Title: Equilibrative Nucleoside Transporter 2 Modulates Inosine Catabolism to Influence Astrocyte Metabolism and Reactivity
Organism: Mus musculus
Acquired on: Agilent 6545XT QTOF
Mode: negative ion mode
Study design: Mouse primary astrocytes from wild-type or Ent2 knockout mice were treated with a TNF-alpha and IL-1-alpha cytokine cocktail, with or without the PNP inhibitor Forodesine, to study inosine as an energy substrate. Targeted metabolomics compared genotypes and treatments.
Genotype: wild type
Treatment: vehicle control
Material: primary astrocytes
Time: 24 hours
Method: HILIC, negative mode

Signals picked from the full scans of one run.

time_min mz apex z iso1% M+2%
8.88 154.9 8.9e3 - - -
8.89 683.3 1.2e3 - - -
8.90 136.9 2.7e3 - - -
8.90 79.0 1.1e3 - - -
8.91 119.0 2.9e3 - - -
8.91 197.0 2.2e3 - - -
8.94 175.0 7.8e2 - - -
9.00 79.0 1.1e3 - - -
9.00 83.0 4.2e2 - - -
9.06 79.0 9.6e2 - - -
9.16 197.0 2.0e3 - - -
9.21 477.7 4.1e2 - - -
9.22 156.9 6.2e2 - - -
9.30 179.0 5.4e2 - - -
9.35 79.0 1.0e3 - - -
9.45 79.0 1.0e3 - - -
9.47 85.0 4.3e2 - - -
9.55 265.1 9.5e2 - - -
9.58 79.0 1.2e3 - - -
9.58 120.0 4.3e2 - - -
9.58 469.1 4.1e2 - - -
9.61 484.1 4.9e2 - - -
9.67 79.0 1.1e3 - - -
9.69 120.0 3.9e2 - - -
9.72 234.9 5.0e2 - - -
9.81 79.0 1.1e3 - - -
9.84 97.0 4.4e2 - - -
9.91 167.0 4.4e2 - - -
9.94 197.0 1.8e3 - - -
9.97 463.1 4.1e2 - - -
9.99 79.0 9.3e2 - - -
10.05 79.0 1.1e3 - - -
10.06 120.0 4.8e2 - - -
10.06 478.1 3.8e2 - - -
10.09 489.7 3.9e2 - - -
10.14 79.0 9.3e2 - - -
10.14 62.0 3.9e2 - - -
10.15 120.0 3.8e2 - - -
10.17 489.7 4.0e2 - - -
10.21 79.0 9.8e2 - - -
10.23 78.0 8.3e2 - - -
10.24 120.0 3.9e2 - - -
10.26 97.0 4.1e2 - - -
10.31 120.0 5.5e2 - - -
10.33 344.0 3.9e2 - - -
10.34 79.0 8.8e2 - - -
10.34 396.9 4.8e2 - - -
10.34 120.0 4.4e2 - - -
10.35 233.0 4.4e2 - - -
10.38 197.0 1.7e3 - - -
10.39 79.0 9.2e2 - - -
10.39 237.6 4.0e2 - - -
10.42 463.1 4.9e2 - - -
10.44 79.0 9.3e2 - - -
10.44 467.1 4.2e2 - - -
10.49 120.0 5.6e2 - - -
10.57 344.0 4.0e2 - - -
10.57 456.1 3.9e2 - - -
10.59 197.0 1.6e3 - - -
10.63 489.1 4.0e2 - - -
10.63 462.9 4.0e2 - - -
10.66 120.0 4.2e2 - - -
10.68 197.0 1.7e3 - - -
10.68 79.0 8.5e2 - - -
10.73 121.0 2.2e3 - - -
10.74 463.0 5.2e2 - - -
10.74 120.0 4.0e2 - - -
10.75 95.0 2.1e3 - - -
10.78 79.0 8.2e2 - - -
10.80 79.0 8.2e2 - - -
10.82 197.0 1.6e3 - - -
10.82 466.9 4.3e2 - - -
10.83 147.0 1.0e3 - - -
10.84 199.0 3.9e2 - - -
10.84 232.9 2.7e3 - - -
10.85 120.0 4.8e2 - - -
10.87 463.1 4.7e2 - - -
10.90 120.0 4.1e2 - - -
10.92 77.0 1.1e4 - - -
10.95 463.1 5.3e2 - - -
10.97 120.0 5.2e2 - - -
10.97 396.9 5.0e2 - - -
10.98 451.7 3.8e2 - - -
10.99 463.0 4.9e2 - - -
11.09 463.1 4.9e2 - - -
11.09 79.0 8.5e2 - - -
11.09 120.0 4.2e2 - - -
11.13 456.0 3.8e2 - - -
11.15 79.0 7.1e2 - - -
11.16 120.0 4.6e2 - - -
11.17 197.0 1.7e3 - - -
11.18 463.0 6.2e2 - - -
11.23 120.0 5.2e2 - - -
11.23 79.0 9.0e2 - - -
11.23 462.8 5.5e2 - - -
11.25 463.4 4.8e2 - - -
11.28 382.1 4.9e2 - - -
11.29 347.1 4.1e2 - - -
11.30 396.9 7.4e2 - - -
11.30 416.1 5.6e2 - - -
11.32 466.9 5.3e2 - - -
11.32 471.3 4.2e2 - - -
11.33 434.1 4.2e2 - - -
11.33 120.0 6.1e2 - - -
11.34 197.0 1.5e3 - - -
11.34 455.8 4.1e2 - - -
11.35 463.0 5.2e2 - - -
11.35 237.6 4.0e2 - - -
11.35 434.1 3.8e2 - - -
11.36 292.9 1.0e3 - - -
11.37 336.9 2.2e3 1 24 -
11.37 467.0 6.9e2 - - -
11.37 234.9 4.3e2 - - -
11.37 474.8 4.3e2 - - -
11.38 396.9 8.2e2 - - -
11.38 490.1 5.0e2 - - -
11.38 347.1 5.2e2 - - -
11.38 471.1 4.1e2 - - -
11.39 257.0 7.9e2 - - -
11.39 272.1 5.4e2 - - -
11.39 352.4 4.5e2 - - -
11.40 120.0 6.8e2 - - -
11.40 451.6 5.4e2 - - -
11.41 258.9 7.3e2 - - -
11.42 335.9 5.1e2 - - -
11.42 338.9 3.9e2 - - -
11.43 411.1 4.1e2 - - -
11.44 360.9 4.9e2 - - -
11.44 233.0 4.7e2 - - -
11.44 361.1 4.0e2 - - -
11.44 423.1 3.9e2 - - -
11.45 208.0 6.3e2 - - -
11.45 163.1 5.1e2 - - -
11.45 475.1 3.8e2 - - -
11.46 301.0 5.5e2 - - -
11.47 189.0 8.0e2 - - -
11.47 396.9 7.3e2 - - -
11.47 469.1 7.0e2 - - -
11.47 312.1 5.2e2 - - -
11.47 426.6 4.6e2 - - -
11.47 282.7 3.8e2 - - -
11.47 454.1 3.8e2 - - -
11.48 463.0 6.6e2 - - -
11.48 608.1 5.4e2 - - -
11.48 373.1 4.6e2 - - -
11.49 623.1 5.2e2 - - -
11.49 281.1 4.5e2 - - -
11.50 259.6 1.6e3 - - -
11.51 468.7 5.2e2 - - -
11.53 120.0 8.5e2 - - -
11.53 396.4 3.8e2 - - -
11.54 164.0 1.8e3 - - -
11.54 489.1 5.4e2 - - -
11.54 550.8 4.0e2 - - -
11.54 307.6 3.9e2 - - -
11.55 467.0 7.9e2 - - -
11.55 260.1 6.2e2 - - -
11.55 623.4 3.8e2 - - -
11.56 544.8 5.7e2 - - -
11.57 463.0 7.5e2 - - -
11.57 483.1 6.1e2 - - -
11.57 550.4 5.4e2 - - -
11.58 435.1 3.3e3 1 25 -
11.58 251.0 5.4e2 - - -
11.58 463.4 4.0e2 - - -
11.58 471.5 4.0e2 - - -
11.58 344.0 5.7e2 - - -
11.58 347.1 4.9e2 - - -
11.58 471.4 4.3e2 - - -
11.59 417.1 7.0e2 - - -
11.60 234.0 9.1e2 - - -
11.60 434.1 4.2e2 - - -
11.60 475.0 3.9e2 - - -
11.61 303.5 8.8e2 - - -
11.61 489.7 5.7e2 - - -
11.63 396.4 4.8e2 - - -
11.63 312.0 4.2e2 - - -
11.63 426.1 8.8e2 - - -
11.63 301.0 4.1e2 - - -
11.65 252.0 1.0e3 - - -
11.65 120.0 7.4e2 - - -
11.65 550.1 4.8e2 - - -
11.66 489.4 7.5e2 - - -
11.66 463.1 7.0e2 - - -
11.68 512.6 4.1e2 - - -
11.68 483.4 1.2e3 - - -
11.68 451.9 4.1e2 - - -
11.69 234.0 8.4e2 - - -
11.70 281.5 5.5e2 - - -
11.70 79.0 4.6e2 - - -
11.70 404.1 4.2e2 - - -
11.70 471.3 3.8e2 - - -
11.72 312.0 3.9e2 - - -
11.73 483.7 1.2e3 - - -
11.73 381.7 4.3e2 - - -
11.73 545.1 3.9e2 - - -
11.73 484.1 8.2e2 - - -
11.74 234.0 7.5e2 - - -
11.74 477.4 4.8e2 - - -
11.74 347.1 4.0e2 - - -
